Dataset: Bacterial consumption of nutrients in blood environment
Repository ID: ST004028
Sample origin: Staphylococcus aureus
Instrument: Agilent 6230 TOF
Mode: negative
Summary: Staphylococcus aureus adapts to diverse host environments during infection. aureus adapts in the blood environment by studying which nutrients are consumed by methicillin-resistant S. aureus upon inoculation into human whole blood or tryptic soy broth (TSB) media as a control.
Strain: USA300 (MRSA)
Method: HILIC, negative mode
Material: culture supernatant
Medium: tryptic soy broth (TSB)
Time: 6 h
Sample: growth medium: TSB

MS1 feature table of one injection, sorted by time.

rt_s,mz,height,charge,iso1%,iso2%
742,543.285,7.7e3,-,-,-
742,155.865,7.3e3,-,-,-
742,1021.622,7.2e3,-,-,-
742,797.281,7.1e3,-,-,-
742,631.328,6.9e3,1,36,-
742,813.310,6.4e3,1,41,-
742,803.284,6.0e3,1,44,63
743,915.435,9.1e3,1,51,-
743,775.302,9.0e3,1,41,-
743,937.415,7.5e3,1,49,-
743,524.222,7.0e3,-,-,-
743,793.258,6.9e3,1,54,94
744,81.978,2.3e4,-,-,-
744,259.815,9.5e3,-,-,-
744,588.298,5.6e3,-,-,-
745,255.821,2.4e4,1,11,96
745,153.867,9.8e3,-,-,-
745,195.810,9.2e3,-,-,-
746,132.867,4.3e4,-,-,-
746,158.845,3.8e4,-,-,-
746,309.086,2.8e4,1,18,39
746,1080.604,1.5e4,1,71,27
746,1138.564,5.7e3,1,77,-
747,205.838,1.1e4,-,-,-
747,207.836,9.5e3,-,-,-
747,83.975,9.1e3,-,-,-
748,136.862,1.7e4,-,-,-
749,387.103,1.8e4,-,-,-
751,155.011,2.6e4,-,-,-
751,826.405,1.0e4,1,36,-
751,414.992,5.8e3,-,-,-
752,502.244,4.3e4,1,27,11
752,310.150,1.8e4,-,-,-
752,157.009,9.5e3,-,-,-
752,264.144,7.6e3,-,-,-
752,429.166,6.4e3,-,-,-
752,521.248,6.1e3,-,-,-
753,164.945,3.9e4,-,-,-
753,630.345,2.8e4,1,35,-
753,208.933,1.9e4,-,-,-
753,652.327,1.5e4,-,-,-
753,98.957,1.2e4,-,-,-
753,154.914,6.7e3,-,-,-
753,222.902,6.3e3,-,-,-
753,420.199,5.7e3,-,-,-
754,771.373,1.3e4,-,-,-
754,1037.996,7.8e3,-,-,-
755,355.005,8.3e3,-,-,-
755,236.968,6.9e3,-,-,-
755,592.283,6.1e3,-,-,-
756,92.927,3.9e4,-,-,-
756,460.222,3.1e4,1,28,-
756,335.057,2.9e4,1,15,-
756,263.095,2.6e4,1,19,-
756,413.065,2.2e4,1,18,46
756,357.039,1.6e4,-,-,-
756,491.081,1.5e4,-,-,-
756,615.188,1.1e4,-,-,-
756,537.171,1.1e4,-,-,-
756,306.926,8.4e3,-,-,-
756,250.964,6.9e3,-,-,-
756,441.053,6.3e3,-,-,-
757,353.008,1.0e4,-,-,-
757,232.931,9.7e3,-,-,-
757,1021.638,7.3e3,-,-,-
757,316.946,6.0e3,-,-,-
758,305.077,4.0e4,1,15,9
758,129.975,1.2e4,-,-,-
758,498.177,8.6e3,-,-,-
758,126.954,7.5e3,-,-,-
758,531.259,7.5e3,-,-,-
758,313.106,6.2e3,-,-,-
758,218.961,5.6e3,-,-,-
760,743.330,7.5e3,-,-,-
761,671.798,2.4e4,2,78,-
761,682.790,1.4e4,2,70,-
761,670.357,6.3e3,-,-,-
762,660.807,3.8e4,2,74,-
762,1179.562,1.0e4,1,60,-
762,589.778,9.2e3,-,-,-
762,693.780,8.4e3,2,70,-
762,600.270,6.9e3,-,-,-
764,291.120,3.7e4,1,20,-
764,444.209,2.3e4,-,-,-
764,799.377,9.7e3,-,-,-
765,801.409,4.7e4,1,45,-
765,823.391,2.4e4,1,44,-
765,892.398,2.2e4,1,45,-
765,674.324,1.8e4,-,-,-
765,581.304,1.8e4,1,32,-
765,742.443,1.4e4,-,-,-
765,783.382,9.9e3,1,50,-
765,845.374,8.6e3,-,-,-
766,629.360,3.9e4,1,39,-
766,418.131,2.0e4,-,-,-
766,350.144,1.3e4,-,-,-
766,340.115,1.1e4,-,-,-
766,542.240,1.0e4,-,-,-
766,557.294,9.3e3,-,-,-
766,537.300,7.4e3,-,-,-
766,482.268,6.2e3,-,-,-
767,381.223,2.5e4,-,-,-
767,473.308,2.2e4,-,-,-
767,154.972,2.0e4,-,-,-
767,417.201,1.8e4,-,-,-
767,511.276,1.6e4,-,-,-
767,435.244,1.5e4,-,-,-
767,383.204,1.3e4,-,-,-
767,1158.093,1.3e4,1,44,17
767,531.280,9.3e3,-,-,-
767,369.189,9.1e3,-,-,-
767,639.295,6.6e3,-,-,-
768,431.217,4.5e4,1,25,33
768,410.216,3.9e4,1,25,-
768,530.293,3.5e4,-,-,-
768,309.168,2.5e4,-,-,-
768,273.191,2.0e4,-,-,-
768,475.286,2.0e4,-,-,-
768,422.252,1.6e4,-,-,-
768,579.323,1.5e4,1,40,-
768,409.167,1.3e4,-,-,-
768,387.187,1.2e4,-,-,-
768,408.236,9.1e3,-,-,-
768,644.339,8.7e3,-,-,-
768,311.166,7.6e3,-,-,-
768,389.171,7.4e3,-,-,-
768,523.297,6.9e3,-,-,-
768,374.239,6.3e3,-,-,-
769,446.191,2.6e4,1,26,38
769,204.969,1.5e4,-,-,-
769,606.291,1.1e4,-,-,-
769,593.340,9.2e3,-,-,-
769,772.402,7.9e3,-,-,-
769,366.190,6.3e3,-,-,-
769,380.204,5.9e3,-,-,-
770,90.134,1.1e4,-,-,-
770,581.290,7.4e3,-,-,-
770,111.867,7.1e3,-,-,-
770,232.931,6.6e3,-,-,-
770,572.321,5.6e3,-,-,-
771,170.832,3.0e4,-,-,-
771,172.830,2.4e4,-,-,-
771,168.835,2.3e4,-,-,-
771,528.269,1.3e4,1,33,-
771,174.828,1.2e4,-,-,-
772,805.430,2.0e4,1,54,-
772,677.371,7.5e3,-,-,-
772,103.974,7.1e3,-,-,-
772,501.260,6.5e3,-,-,-
772,270.953,6.2e3,-,-,-
773,574.190,1.6e4,1,27,49
773,434.227,9.7e3,-,-,-
773,754.329,9.6e3,-,-,-
774,388.174,5.8e3,-,-,-
777,757.455,7.9e3,-,-,-
777,171.065,5.8e3,-,-,-
778,399.236,6.1e3,-,-,-
779,663.267,7.0e3,1,38,-
780,1011.508,2.2e4,1,59,25
780,485.225,1.5e4,1,24,-
780,838.455,8.7e3,2,115,-
781,1033.490,1.5e4,-,-,-
781,1091.449,6.1e3,1,57,-
784,781.423,1.7e4,1,35,37
784,112.937,1.3e4,-,-,-
784,136.862,1.0e4,-,-,-
785,152.979,7.7e3,-,-,-
786,885.504,6.9e3,1,55,-
786,137.005,6.4e3,-,-,-
787,757.446,3.6e4,1,40,11
787,198.945,9.7e3,-,-,-
787,592.275,6.4e3,2,61,-
788,214.960,1.5e4,-,-,-
788,232.943,6.9e3,-,-,-
790,196.943,2.8e4,-,-,-
790,324.941,2.5e4,-,-,-
790,246.959,2.3e4,-,-,-
790,264.937,1.2e4,-,-,-
790,296.942,1.2e4,-,-,-
790,236.964,1.0e4,-,-,-
790,622.284,8.4e3,1,38,-
791,168.948,1.7e4,-,-,-
791,90.135,1.1e4,-,-,-
791,179.981,5.7e3,-,-,-
792,307.937,1.2e4,-,-,-
792,236.961,1.1e4,-,-,-
794,212.963,1.9e4,-,-,-
794,222.983,7.6e3,-,-,-
794,885.399,5.8e3,1,46,-
795,111.873,7.6e3,-,-,-
795,359.104,6.6e3,-,-,-
795,220.924,6.0e3,-,-,-
796,134.890,3.3e4,-,-,-
796,90.138,1.1e4,-,-,-
797,246.925,2.7e4,-,-,-
797,308.939,1.7e4,-,-,-
797,274.954,1.5e4,-,-,-
797,90.132,1.2e4,-,-,-
797,222.901,7.4e3,-,-,-
797,252.987,7.0e3,-,-,-
